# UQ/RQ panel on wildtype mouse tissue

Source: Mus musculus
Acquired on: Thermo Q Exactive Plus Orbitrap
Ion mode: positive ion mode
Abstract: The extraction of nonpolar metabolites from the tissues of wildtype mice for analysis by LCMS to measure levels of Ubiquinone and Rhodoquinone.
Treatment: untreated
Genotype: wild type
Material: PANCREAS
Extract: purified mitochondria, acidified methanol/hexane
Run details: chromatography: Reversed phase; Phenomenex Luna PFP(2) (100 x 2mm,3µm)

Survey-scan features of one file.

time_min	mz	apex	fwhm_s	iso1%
9.86	983.490	2.7e4	2	-
9.86	843.465	2.5e4	6	-
9.86	749.608	3.4e4	2	-
9.86	750.544	2.7e4	2	-
9.87	886.575	6.5e4	2	-
9.87	732.573	4.4e4	1	-
9.87	848.491	3.9e4	5	-
9.87	729.568	3.5e4	1	-
9.87	928.422	8.2e4	6	-
9.87	814.661	8.1e4	6	-
9.87	977.457	5.8e4	9	62
9.87	834.611	5.0e4	8	-
9.87	930.430	3.9e4	2	-
9.87	846.463	3.6e4	2	-
9.87	826.547	2.6e4	2	-
9.87	950.435	2.4e4	3	-
9.87	899.494	2.8e4	6	-
9.87	933.524	3.6e4	2	-
9.87	827.687	2.5e4	14	-
9.88	936.470	3.3e4	6	-
9.88	817.574	2.8e4	4	-
9.88	919.524	2.5e4	6	-
9.88	781.567	3.8e4	4	-
9.88	842.459	3.3e4	9	-
9.88	949.436	3.3e4	2	-
9.88	990.475	2.5e4	2	-
9.89	854.469	4.6e4	1	-
9.89	995.518	4.2e4	6	-
9.89	797.580	3.4e4	4	-
9.89	946.444	2.6e4	3	-
9.89	924.486	2.7e4	5	-
9.89	820.579	2.7e4	1	-
9.89	979.466	2.6e4	5	93
9.89	954.471	2.4e4	5	-
9.90	815.556	5.3e4	13	-
9.90	864.588	4.4e4	2	-
9.90	865.615	3.2e4	1	-
9.90	776.549	5.5e4	2	-
9.90	907.483	3.2e4	1	-
9.90	867.456	2.9e4	1	-
9.91	843.595	2.9e4	8	-
9.91	729.560	2.7e4	3	-
9.91	817.550	2.6e4	1	-
9.91	873.487	2.4e4	1	-
9.91	965.498	2.5e4	4	-
9.91	980.485	2.5e4	2	-
9.91	907.491	3.4e4	1	-
9.91	820.590	2.8e4	2	-
9.92	928.446	4.2e4	4	-
9.92	972.437	3.7e4	3	-
9.92	898.479	3.7e4	3	-
9.92	854.468	3.1e4	1	-
9.92	965.514	2.7e4	3	-
9.93	974.420	2.7e4	1	-
9.93	919.520	2.4e4	1	-
9.93	750.544	2.9e4	2	-
9.93	864.585	4.3e4	1	-
9.93	846.463	3.3e4	3	-
9.93	797.591	2.9e4	3	-
9.93	824.467	2.4e4	4	-
9.94	944.490	6.7e4	4	-
9.94	982.490	2.3e4	4	-
9.94	931.482	5.7e4	2	-
9.94	932.472	4.1e4	2	-
9.94	835.528	3.8e4	3	-
9.94	946.546	3.0e4	1	-
9.94	777.557	2.7e4	3	-
9.94	800.653	2.5e4	2	-
9.94	929.589	3.0e4	9	47
9.95	928.620	5.3e4	3	-
9.95	934.552	2.9e4	1	-
9.95	754.573	3.0e4	2	-
9.96	820.595	3.1e4	3	-
9.96	776.548	5.0e4	1	-
9.96	929.617	3.3e4	1	-
9.96	836.287	5.1e4	3	-
9.96	844.622	5.0e4	68	-
9.96	907.619	4.3e4	7	-
9.96	848.486	2.5e4	1	-
9.96	997.512	2.4e4	2	-
9.97	865.596	3.8e4	1	-
9.97	817.548	3.3e4	2	-
9.97	729.555	2.4e4	2	-
9.97	816.678	4.1e4	5	-
9.97	927.453	3.2e4	1	-
9.97	765.629	2.5e4	1	-
9.97	917.464	2.5e4	1	-
9.97	886.551	6.4e4	1	-
9.97	932.493	3.8e4	1	-
9.98	765.506	5.8e4	1	-
9.98	864.605	3.8e4	2	-
9.98	800.674	3.6e4	2	-
9.98	945.489	3.1e4	2	-
9.98	901.545	3.0e4	17	-
9.98	826.687	3.0e4	2	-
9.98	793.680	2.5e4	2	-
9.99	848.486	2.5e4	1	-
9.99	772.618	3.1e4	3	-
9.99	750.529	2.9e4	4	-
10.00	792.661	3.2e4	1	-
10.00	912.446	6.4e4	11	-
10.00	750.538	2.9e4	1	-
10.00	848.670	2.4e4	1	-
10.01	940.522	7.9e4	3	-
10.01	797.584	5.2e4	5	-
10.01	965.488	2.9e4	5	-
10.01	765.506	4.7e4	1	-
10.01	965.472	2.7e4	3	-
10.01	872.542	5.6e4	2	-
10.01	869.573	3.1e4	4	-
10.02	824.531	5.9e4	3	46
10.02	833.667	3.0e4	2	-
10.02	989.489	2.9e4	3	-
10.02	960.464	2.6e4	1	-
10.02	922.726	5.1e4	4	-
10.02	870.572	2.9e4	2	-
10.02	843.570	2.9e4	2	-
10.02	854.573	2.6e4	1	-
10.02	961.442	2.6e4	1	-
10.02	856.493	7.7e4	3	-
10.02	864.566	5.6e4	2	-
10.02	781.583	4.4e4	2	-
10.02	970.472	4.2e4	2	83
10.02	873.540	3.8e4	3	-
10.02	935.602	3.1e4	1	-
10.02	980.420	2.9e4	2	-
10.03	934.570	6.6e4	1	-
10.03	868.563	5.4e4	3	-
10.03	930.493	4.8e4	3	-
10.03	853.579	4.7e4	2	-
10.03	866.610	3.6e4	10	-
10.03	923.728	3.4e4	4	-
10.03	960.433	3.4e4	1	-
10.03	980.428	3.2e4	1	-
10.03	936.584	2.6e4	2	-
10.03	938.480	2.4e4	4	-
10.03	886.554	6.3e4	23	-
10.03	832.666	5.2e4	4	-
10.03	929.494	4.4e4	3	-
10.03	781.573	4.1e4	6	-
10.03	955.519	2.4e4	4	-
10.03	883.506	7.4e4	6	-
10.03	856.485	5.3e4	1	85
10.03	797.592	4.5e4	4	-
10.03	776.558	3.9e4	3	-
10.03	830.570	4.0e4	4	-
10.04	854.593	3.3e4	4	-
10.04	894.484	3.2e4	2	-
10.04	927.511	2.5e4	2	-
10.04	912.605	6.3e4	5	-
10.04	908.506	5.7e4	1	-
10.04	619.309	2.7e4	2	29
10.04	956.528	3.5e4	4	-
10.04	913.593	2.6e4	6	-
10.04	742.545	3.1e4	9	-
10.05	928.589	5.5e4	8	-
10.05	934.534	5.4e4	2	-
10.05	944.483	3.1e4	1	-
10.05	936.552	3.0e4	1	-
10.05	778.557	2.6e4	2	-
10.05	962.556	4.1e4	2	-
10.05	792.664	3.5e4	3	-
10.05	956.513	3.4e4	2	66
10.05	949.500	2.6e4	4	-
10.05	874.732	3.8e4	1	-
10.05	928.615	6.1e4	2	-
10.05	945.477	2.9e4	6	-
10.06	819.596	5.2e4	1	-
10.06	816.691	5.0e4	2	-
10.06	773.513	3.5e4	3	-
10.06	936.525	3.0e4	1	-
10.06	926.541	7.0e4	2	-
10.06	903.571	6.0e4	1	-
10.06	797.588	3.9e4	6	-
10.06	929.610	3.5e4	4	-
10.06	923.509	3.0e4	3	69
10.06	897.482	6.8e4	4	52
10.07	907.546	4.6e4	1	-
10.07	848.653	3.0e4	2	-
10.07	879.524	2.9e4	2	-
10.07	802.658	3.2e4	2	-
10.08	927.519	3.3e4	5	-
10.08	816.674	4.5e4	3	-
10.08	836.285	3.9e4	4	-
10.09	765.525	5.4e4	15	-
10.09	771.581	6.7e4	49	-
10.09	800.533	3.4e4	1	-
10.09	908.638	2.5e4	8	-
10.09	926.513	4.9e4	11	-
10.09	776.563	4.5e4	2	-
10.09	835.523	3.0e4	9	-
10.10	893.650	2.5e4	20	-
10.10	915.463	2.4e4	5	-
10.10	878.537	5.4e4	1	-
10.10	864.605	3.9e4	1	-
10.10	722.494	2.7e4	16	-
10.10	894.473	5.3e4	31	-
10.10	878.521	5.1e4	3	-
10.10	772.613	3.2e4	2	56
10.10	754.568	3.1e4	16	-
